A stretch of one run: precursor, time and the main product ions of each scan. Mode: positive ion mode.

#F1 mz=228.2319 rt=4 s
ProductMz,Relative intensity
57.0706,4
71.0862,3
74.9382,5
84.9605,3
97.0292,4
113.9638,27
114.9677,4
115.9642,100
116.0024,3
128.9522,4
131.9763,16
132.9772,5
132.9926,4
133.9748,51
155.9762,5
163.9414,4
184.9321,3
228.2324,97

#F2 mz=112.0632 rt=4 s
ProductMz,Relative intensity
70.9421,9
71.9405,5
72.9374,100
88.0043,2
88.9524,4
89.0020,4
90.0008,1
90.9477,48
97.0095,2
98.0073,4
108.9584,13

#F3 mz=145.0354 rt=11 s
ProductMz,Relative intensity
55.9352,2
62.9294,3
78.9977,1
84.9598,18
90.9486,2
97.0077,8
102.9704,5
103.9567,2
116.9735,2
118.9675,10
119.9766,2
120.9809,3
121.9663,21
122.0194,100
123.0241,2
123.9646,6
124.0153,4

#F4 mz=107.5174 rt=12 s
ProductMz,Relative intensity
67.0518,1
67.0551,5
67.9352,29
72.9379,5
77.0018,3
79.0550,4
81.0454,1
81.0707,4
85.0070,8
86.0065,100
87.0047,1
88.0043,8
90.9483,2
94.0129,1
95.0117,17
97.0093,18
98.0076,1

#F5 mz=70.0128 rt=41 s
ProductMz,Relative intensity
56.9653,100
58.5049,4
59.5216,5
67.5102,23

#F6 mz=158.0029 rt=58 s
ProductMz,Relative intensity
55.9349,27
57.0703,2
70.9581,2
72.9374,9
73.9452,2
78.9972,5
88.9684,7
90.9477,11
97.0077,39
97.0650,2
106.9920,35
107.9505,5
108.9583,3
111.9684,2
113.9638,27
114.9718,2
125.0027,100
125.9612,11
128.9509,31
129.9806,1
130.0655,2
131.9745,18
132.0809,4
135.9456,17
146.9615,26
149.9851,2
153.9561,13
158.0047,2

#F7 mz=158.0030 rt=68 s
ProductMz,Relative intensity
55.9349,26
57.0703,2
70.9587,2
72.9374,8
73.9452,2
78.9972,5
88.9684,7
90.9477,10
97.0077,36
105.9359,2
106.9920,34
107.9505,5
108.9585,4
111.9697,2
113.9639,27
114.0914,5
114.9715,2
125.0027,100
125.9612,11
128.9509,34
130.0654,3
131.9745,16
132.0809,7
135.9457,16
141.9605,2
146.9615,27
153.9560,15
158.0047,2

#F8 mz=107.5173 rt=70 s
ProductMz,Relative intensity
56.9656,5
66.0923,1
67.0300,1
67.0551,4
67.9352,15
70.9424,1
72.9379,1
77.0019,6
79.0550,2
81.0342,1
81.0705,1
84.0154,2
85.0075,3
86.0065,100
87.0047,2
88.0042,8
93.0211,1
95.0117,18
97.0089,19

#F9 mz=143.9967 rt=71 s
ProductMz,Relative intensity
56.9653,2
62.9295,1
72.9374,2
84.9598,58
85.0285,1
97.0077,7
98.0599,2
102.9703,16
103.9556,1
104.0087,2
113.9636,1
114.9655,1
116.9721,7
117.9802,2
118.0651,3
118.9676,2
120.0237,7
120.9811,10
121.9664,14
122.0194,100
131.9745,1
132.9762,2
134.0129,1
135.0077,1

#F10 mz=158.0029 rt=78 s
ProductMz,Relative intensity
55.9349,28
56.9431,1
70.9588,1
72.9374,9
73.9452,3
78.9972,5
88.9685,8
90.9477,9
97.0077,38
105.9349,2
106.9920,36
107.9505,6
108.9583,4
111.9684,2
113.9638,25
114.9715,2
123.9471,1
125.0027,100
125.9612,10
126.0078,2
128.9509,35
131.9745,17
135.9456,18
141.9588,2
146.9615,27
149.9852,2
153.9560,15
158.0035,2

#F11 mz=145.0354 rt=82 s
ProductMz,Relative intensity
56.9657,1
57.0344,1
62.9299,2
71.0495,3
72.0811,9
84.0814,1
84.9598,18
97.0076,6
99.0451,2
100.0222,1
102.9702,4
104.0097,2
112.1133,2
118.9677,3
120.9824,3
121.9662,16
122.0194,100
123.0241,2
123.9647,5
124.0153,3
129.1401,2
135.0094,1

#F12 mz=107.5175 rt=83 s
ProductMz,Relative intensity
56.9656,7
58.9131,1
58.9985,1
67.0300,2
67.0550,5
67.9353,18
72.9379,2
77.0015,2
78.9979,2
79.0547,5
80.0507,2
81.0706,3
85.0076,6
86.0065,100
88.0044,12
88.9532,2
89.0031,2
95.0117,15
97.0090,29

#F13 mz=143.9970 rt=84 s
ProductMz,Relative intensity
56.9652,2
57.0341,2
62.9294,2
71.0494,3
72.9374,1
84.9598,53
89.0596,1
90.9476,1
97.0076,7
99.0439,1
102.0009,3
102.9703,12
103.9557,2
104.0088,1
113.9638,2
114.9655,2
116.9720,6
117.9797,2
118.9673,1
120.0237,7
120.9810,8
121.9663,18
122.0194,100
134.0128,1
140.0300,1

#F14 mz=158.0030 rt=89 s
ProductMz,Relative intensity
55.9349,27
57.0708,2
70.9588,1
72.9374,7
73.9452,3
78.9972,4
88.9685,7
90.9477,10
95.0863,1
97.0077,37
105.9349,2
106.9920,37
107.9504,6
108.9585,3
111.9684,2
113.9638,22
114.9718,3
123.9456,2
125.0027,100
125.9612,12
126.0077,1
128.9509,35
131.9745,13
135.9456,18
141.9603,2
146.9615,30
149.9869,2
153.9560,15

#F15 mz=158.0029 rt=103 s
ProductMz,Relative intensity
55.9349,27
57.0704,2
70.9587,1
71.9302,1
72.9373,6
73.9452,2
78.9971,4
88.9685,6
89.9407,1
90.9477,9
97.0077,38
105.9350,2
106.9920,34
107.9505,5
108.9583,3
113.9638,15
114.9717,2
123.9468,1
125.0027,100
125.9612,10
126.0075,1
128.9509,31
131.9745,11
135.9456,16
146.9615,27
149.9869,1
153.9559,13
158.0049,1

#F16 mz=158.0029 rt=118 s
ProductMz,Relative intensity
55.9349,28
57.0707,2
70.9587,2
72.9374,7
73.9458,2
78.9972,5
88.9684,7
89.9404,1
90.9477,9
97.0077,39
105.9360,1
106.9920,35
107.9506,5
108.9583,3
113.9639,13
114.9718,2
123.9469,1
125.0027,100
125.9612,9
126.0076,1
127.0084,1
128.9510,30
129.9803,1
131.9745,10
135.9456,16
146.9615,26
149.9865,2
153.9561,14

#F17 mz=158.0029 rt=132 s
ProductMz,Relative intensity
55.9349,23
57.0708,2
71.9302,1
72.9374,5
73.9458,2
78.9972,4
88.9685,7
89.9410,1
90.9486,7
97.0077,38
105.9356,1
106.9920,34
107.9504,5
108.9586,2
111.9696,1
113.9638,10
114.9730,1
125.0027,100
125.9612,9
126.0076,2
128.9509,28
131.9746,8
135.9456,16
146.9615,25
149.9868,1
153.9559,12

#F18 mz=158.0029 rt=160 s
ProductMz,Relative intensity
55.9349,25
57.0344,2
57.0706,1
72.9373,7
78.9973,5
88.9685,7
89.9409,2
90.9478,8
97.0077,44
106.9920,34
107.9505,4
108.9595,2
113.9639,9
114.9728,2
123.9459,1
125.0027,100
125.9611,10
128.9509,31
131.9744,10
135.9456,13
146.9615,24
149.9869,3
153.9561,11

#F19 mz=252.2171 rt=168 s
ProductMz,Relative intensity
57.0706,73
59.0501,38
101.0604,76
124.0683,44
197.1195,100
233.8244,47
235.1321,53

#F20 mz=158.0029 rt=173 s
ProductMz,Relative intensity
55.9349,23
57.0706,2
59.0496,13
69.0707,3
72.9374,6
73.9459,2
78.9972,4
81.0708,2
88.9686,6
90.9476,7
95.0864,2
97.0077,41
106.9920,32
107.9517,5
108.9595,3
113.9639,11
114.9730,2
117.0714,2
125.0027,100
125.9612,10
126.0071,2
128.9510,27
131.9744,9
135.9456,13
146.9616,26
149.9871,2
153.9560,11
158.0046,2

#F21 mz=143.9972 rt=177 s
ProductMz,Relative intensity
56.9654,4
62.9295,10
79.0181,17
84.9599,48
88.0233,13
97.0077,8
102.9704,14
103.9557,5
104.0098,2
116.0034,2
116.9724,4
120.0238,5
120.9811,8
121.9664,68
122.0195,100
134.0124,2
135.0097,2
138.9936,1

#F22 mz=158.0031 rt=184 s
ProductMz,Relative intensity
55.9349,24
57.0707,2
72.9374,7
73.9457,2
78.9973,5
88.9686,6
90.9478,7
97.0077,39
106.9920,36
107.9506,4
108.9595,3
113.9639,13
114.9724,1
115.9653,1
117.9609,2
125.0028,100
125.9627,9
128.9510,30
131.9745,13
135.9457,16
146.9615,26
148.0202,1
149.9868,3
153.9560,14

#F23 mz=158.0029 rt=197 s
ProductMz,Relative intensity
55.9349,27
57.0708,1
69.0708,3
70.9585,1
72.9381,6
73.9458,2
78.9972,6
88.9685,7
90.9477,9
97.0077,44
105.9358,1
106.9920,34
107.9504,5
108.9594,3
113.9639,11
114.9722,2
115.9650,1
117.0701,10
117.9604,2
123.9468,1
125.0027,100
125.9614,10
128.9509,33
131.9745,11
135.9456,18
146.9615,25
149.9850,5
153.9560,14

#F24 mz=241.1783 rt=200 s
ProductMz,Relative intensity
54.0282,2
57.0707,2
79.0551,2
81.0703,2
95.0861,5
97.0655,3
121.1027,3
123.0814,4
131.1453,2
161.1344,5
179.1447,4
181.0874,4
186.9137,2
199.9985,3
219.8372,3
241.1772,100

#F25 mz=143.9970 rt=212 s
ProductMz,Relative intensity
56.9652,4
62.9295,11
79.0180,7
84.9598,51
88.0232,8
88.0765,2
97.0077,8
102.9703,17
103.9556,5
104.0095,2
116.0029,2
116.9734,2
117.9809,2
120.0239,4
120.9809,9
121.9663,85
122.0194,100
134.0128,4
140.0318,2

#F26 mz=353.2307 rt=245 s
ProductMz,Relative intensity
91.9252,4
123.0818,5
185.9119,4
246.1145,3
252.7466,4
298.0608,4
308.9038,14
353.2299,100

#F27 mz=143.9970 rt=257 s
ProductMz,Relative intensity
56.9652,3
62.9295,16
79.0181,10
84.9598,36
88.0232,9
91.0551,2
97.0076,5
102.9703,11
103.9555,7
116.0034,1
116.9720,3
117.0698,3
120.0250,2
120.9810,6
121.9663,100
122.0194,60
134.0145,2
140.0315,1

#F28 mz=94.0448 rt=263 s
ProductMz,Relative intensity
58.9985,1
64.9556,1
67.0550,2
71.0294,100
72.0281,18
77.0092,1
80.0346,36
81.0342,5
92.0004,1

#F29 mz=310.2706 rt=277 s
ProductMz,Relative intensity
57.0703,9
67.0550,2
71.0864,1
81.0706,1
93.0705,2
95.0863,2
97.0653,2
107.0865,2
111.0452,2
147.1187,1
153.0563,5
181.0518,2
181.1243,2
184.0758,2
191.1086,4
209.1174,72
210.1240,7
237.1121,57
238.1186,5
255.1269,12
257.0737,1
275.2016,4
288.9319,2
289.2989,1
293.1791,5
293.2150,2
310.2708,100

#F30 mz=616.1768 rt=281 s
ProductMz,Relative intensity
498.1503,12
499.1545,4
500.1548,1
543.1482,1
544.1515,1
557.1631,46
558.1663,22
559.1680,3
616.1765,100

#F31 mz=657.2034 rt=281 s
ProductMz,Relative intensity
498.1500,4
499.1524,2
557.1630,31
558.1660,13
559.1682,2
616.0380,3
616.1766,100
617.0339,1
617.1796,49
618.1822,8

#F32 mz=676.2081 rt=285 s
ProductMz,Relative intensity
70.0659,4
72.0816,4
79.9563,2
84.0452,3
84.0812,2
86.0965,14
110.0723,2
113.0140,2
120.0816,2
129.1035,3
147.9940,2
184.0759,10
253.8273,2
383.7291,2
557.1646,25
558.1668,14
559.1708,3
599.4839,3
616.1770,100
617.1799,64
618.1954,13

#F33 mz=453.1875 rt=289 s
ProductMz,Relative intensity
98.9855,2
104.1018,2
104.1081,11
140.0703,6
155.0116,2
159.9382,1
183.0443,7
210.1877,2
256.3222,2
318.8755,2
319.1210,6
320.1213,2
327.2958,1
329.1056,1
380.3459,1
407.2089,1
453.1884,100

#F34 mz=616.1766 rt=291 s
ProductMz,Relative intensity
498.1501,11
499.1532,4
500.1545,1
543.1481,1
544.1550,1
557.1634,44
558.1662,20
559.1699,3
616.1768,100

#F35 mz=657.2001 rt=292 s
ProductMz,Relative intensity
59.0501,7
70.0657,1
72.0813,2
86.0971,2
119.0868,2
120.0818,1
153.0461,1
161.8767,1
173.8809,1
183.1771,1
244.2666,2
286.2364,1
448.7881,1
497.1383,1
498.1588,4
557.1627,30
558.1667,12
559.1758,2
616.1766,100
617.1794,47
618.1924,6

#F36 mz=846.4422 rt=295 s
ProductMz,Relative intensity
69.0338,4
83.0492,1
86.0965,1
107.0856,4
111.0442,2
119.0857,100
120.0889,9
129.0547,3
133.0649,2
135.0806,30
136.0841,3
147.0653,3
281.1377,4
415.2115,12
416.2152,3

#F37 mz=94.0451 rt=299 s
ProductMz,Relative intensity
55.0549,1
64.9281,1
67.0547,9
71.0294,100
72.0282,13
77.0090,2
80.0345,38
81.0337,4
91.0015,4
92.0000,1

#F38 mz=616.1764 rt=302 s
ProductMz,Relative intensity
57.0707,1
67.0549,1
71.0864,1
83.0862,1
88.0765,1
184.0764,2
313.2719,6
314.2790,1
498.1501,10
499.1516,4
543.1537,1
557.1633,45
558.0861,1
558.1667,22
559.1799,3
616.1768,100

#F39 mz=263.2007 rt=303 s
ProductMz,Relative intensity
55.0548,29
57.0704,18
67.0546,40
69.0702,28
79.0544,46
81.0701,67
91.0543,42
93.0699,100
95.0855,42
105.0700,58
107.0856,47
109.1013,27
117.0701,20
119.0857,72
121.1014,40
131.0858,26
133.1015,84
135.1170,20
147.1171,52
149.1345,18
161.0963,39
161.1325,42
175.1118,35
179.1066,20
193.1227,29
203.1794,23
245.2263,20
263.2045,64

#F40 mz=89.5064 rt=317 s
ProductMz,Relative intensity
55.9349,4
56.9653,9
57.9353,5
70.9422,1
71.9297,1
71.9404,2
72.9374,36
73.9378,1
74.9978,4
77.9988,4
84.9457,2
86.0065,4
87.0041,100
88.0042,33

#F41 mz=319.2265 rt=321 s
ProductMz,Relative intensity
67.0546,26
69.0703,21
71.0858,92
79.0544,24
81.0700,32
91.0541,26
93.0700,27
95.0855,23
99.0815,68
105.0700,25
109.1013,25
117.0700,29
119.0857,43
121.1014,20
129.0547,27
131.0872,17
133.1014,23
143.0855,17
145.1017,21
151.1119,38
169.1034,19
185.1327,19
187.1147,24
217.1622,16
263.1673,17
273.2203,23
301.2200,16
319.2242,100

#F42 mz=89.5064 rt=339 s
ProductMz,Relative intensity
55.9348,4
57.9352,6
70.9420,1
71.9295,2
71.9407,1
72.0447,1
72.0810,2
72.9373,39
73.9380,1
74.9376,1
74.9978,2
77.9988,6
84.9458,2
86.0064,4
87.0041,100
88.0042,34

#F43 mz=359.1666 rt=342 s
ProductMz,Relative intensity
67.0545,8
69.0702,7
72.9373,5
79.0543,5
81.0700,10
82.0653,7
83.0856,6
90.9477,8
91.0542,8
93.0700,9
95.0855,10
105.0700,7
107.0856,5
109.1015,5
119.0857,7
121.1014,6
129.0547,5
133.1029,5
165.0020,13
168.9947,6
185.0110,5
189.0060,7
209.0271,7
227.0545,5
229.0364,6
269.2263,6
357.1511,11
359.1668,100

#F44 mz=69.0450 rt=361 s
ProductMz,Relative intensity
55.0421,1
69.0450,100

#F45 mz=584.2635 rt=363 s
ProductMz,Relative intensity
89.0605,2
211.0898,4
213.1053,2
224.1100,2
226.1120,1
227.1177,7
228.1243,1
239.1208,1
253.0999,1
269.1031,4
271.1115,5
271.1475,3
285.1273,2
286.1304,30
287.1341,6
297.1229,6
298.1266,3
299.0912,3
299.1063,4
299.1382,100
300.1415,22
301.1507,2
584.2624,5

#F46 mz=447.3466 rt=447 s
ProductMz,Relative intensity
73.9198,2
95.0861,3
98.9844,33
103.1121,2
106.0099,3
155.0106,88
183.0420,100
184.0471,3
190.2371,3
197.0812,2
232.8653,2

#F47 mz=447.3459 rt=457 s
ProductMz,Relative intensity
57.0613,1
85.1011,1
95.0862,2
98.9842,28
127.0169,2
155.0105,75
156.0159,2
183.0420,100
184.0471,3
427.3395,2
447.3499,2

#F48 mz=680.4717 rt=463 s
ProductMz,Relative intensity
57.0703,26
91.9255,2
98.9014,1
147.1181,2
196.7964,1
307.1124,2
327.0773,17
328.0864,5
383.1409,47
384.1434,11
439.2034,78
440.2075,22
495.2666,100
496.2695,34
497.2787,3
551.3288,38
552.3342,19
553.3441,2
605.1571,2
607.3903,32
608.3929,18
609.4070,2
663.4514,18
664.4564,12

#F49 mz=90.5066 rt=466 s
ProductMz,Relative intensity
55.0421,2
56.9653,1
57.9352,14
59.9306,6
72.9373,7
74.9376,4
76.9330,1
77.9988,1
78.9988,2
84.9458,6
86.9412,3
87.0041,14
88.0042,100
89.0019,48

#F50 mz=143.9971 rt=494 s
ProductMz,Relative intensity
56.9653,2
62.9295,8
72.9374,4
73.9379,2
75.9457,2
84.9599,54
90.9477,4
93.9560,2
97.0077,8
101.0708,2
102.9704,15
103.9556,4
113.9639,4
114.9564,2
114.9660,4
115.9634,2
116.9722,19
117.9800,6
118.9678,5
119.9756,2
120.0239,6
120.9660,2
120.9810,8
121.9664,57
122.0195,100
131.9746,3
132.9765,2
134.0128,2

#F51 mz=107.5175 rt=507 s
ProductMz,Relative intensity
56.9656,1
67.0300,1
67.0550,2
67.9353,32
70.9426,2
71.9299,2
72.9376,6
77.0018,3
79.0550,2
81.0455,1
81.0708,1
85.0070,6
86.0065,100
87.0048,4
88.0044,17
88.9531,1
90.9486,3
95.0117,18
97.0095,19

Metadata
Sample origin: Mus musculus
Acquired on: Q-Exactive
Preparation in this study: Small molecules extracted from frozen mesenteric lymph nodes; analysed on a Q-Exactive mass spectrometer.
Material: mesenteric lymph node
Genotype: LDLR knockout
Medium: high-fat diet
Study: Mouse Mesenteric Lymph Node Metabolites
